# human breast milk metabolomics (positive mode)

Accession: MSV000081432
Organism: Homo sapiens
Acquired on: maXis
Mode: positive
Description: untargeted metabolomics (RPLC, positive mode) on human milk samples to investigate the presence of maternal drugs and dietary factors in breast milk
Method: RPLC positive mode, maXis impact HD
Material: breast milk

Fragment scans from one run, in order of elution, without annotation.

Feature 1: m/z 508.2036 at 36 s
> 50 %: [120.0807 166.0863]
5–20 %: [149.0602 121.0839 167.0895 131.0479 127.0402 365.1060]

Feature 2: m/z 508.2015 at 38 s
> 50 %: [120.0800 166.0873]
5–20 %: [131.0468 121.0845 167.0880 149.0632 365.1096 107.0456 87.0320]
≤ 5 %: [91.0402]

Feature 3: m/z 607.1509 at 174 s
> 50 %: [301.0746]
20–50 %: [302.0755]
5–20 %: [329.0674 303.0693 311.1066 433.3917 268.9335 194.0918 199.0751 233.9171]

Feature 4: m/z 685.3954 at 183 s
> 50 %: [202.1073 685.3909]
20–50 %: [203.1096]
5–20 %: [284.1867 486.2821 485.2833 472.7930 123.1214 169.1546 204.1216]

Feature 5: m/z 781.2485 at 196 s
> 50 %: [473.1320 311.0810]
20–50 %: [353.0908 635.1846 474.1393 354.0909 318.0601]
5–20 %: [636.1902 156.0744 667.9077]

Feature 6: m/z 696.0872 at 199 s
> 50 %: [500.2822 629.3246 102.0544 310.1774 540.2657 217.0824 157.0614 201.1231 189.0857 147.1134]

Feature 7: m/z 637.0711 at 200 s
> 50 %: [353.0916 473.1336 156.0764 311.0810]
20–50 %: [354.0936 129.1003 102.0561 173.1291 231.0982]
5–20 %: [635.1846]

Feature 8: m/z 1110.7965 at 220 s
> 50 %: [286.1770]
20–50 %: [183.1517 287.1779]
5–20 %: [211.1454 219.1142 288.1834 129.1036 120.0768 884.4676 538.2673]

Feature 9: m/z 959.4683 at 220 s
> 50 %: [286.1764]
20–50 %: [287.1805 211.1447]
5–20 %: [183.1493 385.2457 189.1235]
≤ 5 %: [386.2452 858.8995 212.1485]

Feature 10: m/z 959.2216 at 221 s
> 50 %: [286.1764]
20–50 %: [183.1498]
5–20 %: [211.1448 287.1792 858.4017 171.1132 385.2459 86.0963]
≤ 5 %: [189.1248 729.3580]

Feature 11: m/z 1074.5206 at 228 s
> 50 %: [286.1770]
20–50 %: [183.1497 211.1446]
5–20 %: [287.1782 189.1218 385.2456 244.0947]
≤ 5 %: [197.1276]

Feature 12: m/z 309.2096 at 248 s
> 50 %: [156.0788]
20–50 %: [108.0456 156.0131 245.1064 154.0619]
5–20 %: [173.0610 218.0258 92.0502 230.0821 141.0553]

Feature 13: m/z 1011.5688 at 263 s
> 50 %: [226.1184 268.1671 367.2294]
20–50 %: [282.1805 566.3254 197.1256 169.0967 410.2350 924.9924 205.0975]

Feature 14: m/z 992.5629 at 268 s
> 50 %: [169.1337 197.1298 280.1634 608.3710]
20–50 %: [183.1509 298.1718 136.0743 426.2335 572.3262 572.8359]

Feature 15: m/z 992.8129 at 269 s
> 50 %: [197.1283 169.1327 721.4655 280.1641 211.1441 110.0712 448.2245 230.1124 183.1492 325.1871]

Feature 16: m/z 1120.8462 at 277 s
> 50 %: [226.1190 183.1490 211.1447 453.2465]
20–50 %: [473.2426 340.1640 136.0765 282.1776 410.2392 268.1646]

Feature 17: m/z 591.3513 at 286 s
> 50 %: [278.1904]
20–50 %: [233.1331 279.1943]
5–20 %: [117.0681]
≤ 5 %: [234.1381 105.0699]

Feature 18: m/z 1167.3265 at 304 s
> 50 %: [226.1193 183.1504]
20–50 %: [198.1224 572.8284 110.0702 227.1185 511.2847 422.2392 226.1576 199.1303]

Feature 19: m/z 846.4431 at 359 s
> 50 %: [119.0859 415.2119]
20–50 %: [135.0808 437.1940 281.1402]
5–20 %: [416.2146 147.0655 120.0890]

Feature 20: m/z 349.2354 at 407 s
> 50 %: [349.2364]
5–20 %: [91.0688 103.0608 87.0452 109.1042 170.1127 217.1578 291.1848 347.2277 240.7464]

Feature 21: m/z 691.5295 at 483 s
> 50 %: [691.5297]
5–20 %: [241.0222 240.1281 243.0180 239.2365 359.2434]
≤ 5 %: [479.2499 405.2180 241.1277 208.9970]

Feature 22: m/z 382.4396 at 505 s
> 50 %: [382.4382]
5–20 %: [214.2540 215.2515 315.3315 348.8990 232.2447 91.9090 252.9724 130.9988 282.8358]

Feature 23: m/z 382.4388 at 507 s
> 50 %: [382.4390]
5–20 %: [134.0033 137.0976 201.0206 217.0344 121.0656 214.2559 228.0622 366.8430 107.0848]

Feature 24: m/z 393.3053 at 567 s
> 50 %: [149.0262]
5–20 %: [150.0297 393.3048 151.0266 131.0016]
≤ 5 %: [184.8910 279.2294 184.0758]

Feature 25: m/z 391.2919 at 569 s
> 50 %: [149.0275]
5–20 %: [150.0300 389.2581 167.0351 107.9734 389.4700 389.3471 320.8086 281.1771 114.1381]

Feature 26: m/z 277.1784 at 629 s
> 50 %: [149.0245]
5–20 %: [191.0857 193.1073 130.0884 219.0583 141.0714 150.0255 121.0262 151.1547 162.9915]

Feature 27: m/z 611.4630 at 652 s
> 50 %: [611.4636 331.2239]
20–50 %: [609.4219 608.4182]
5–20 %: [332.2271 333.2371 311.2886]
≤ 5 %: [339.7038 202.7575 446.1049]

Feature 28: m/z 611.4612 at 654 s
> 50 %: [611.4609 331.2226]
5–20 %: [332.2297 608.4146 609.4290 333.2253]
≤ 5 %: [93.0845 512.3761 91.0608 87.0484]

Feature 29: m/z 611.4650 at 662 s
> 50 %: [329.2092 611.4656]
5–20 %: [330.2150 331.2261 608.3842 258.1911 609.3701 213.1660 283.2612 335.3004]

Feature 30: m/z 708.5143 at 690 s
> 50 %: [607.3924 551.3314 495.2678 663.4542]
20–50 %: [664.4595 608.3958 552.3331 496.2701 439.2067]
5–20 %: [609.4013]

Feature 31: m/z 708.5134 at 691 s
> 50 %: [551.3287 607.3919 663.4542 495.2657]
20–50 %: [552.3331 608.3947 664.4584 439.2028 496.2712]
5–20 %: [665.4626]

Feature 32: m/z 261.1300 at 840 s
> 50 %: [261.1294]
20–50 %: [119.0500 107.0471]
5–20 %: [96.8696 147.0731 146.0695 109.1033 179.1070 259.1122 152.0542]
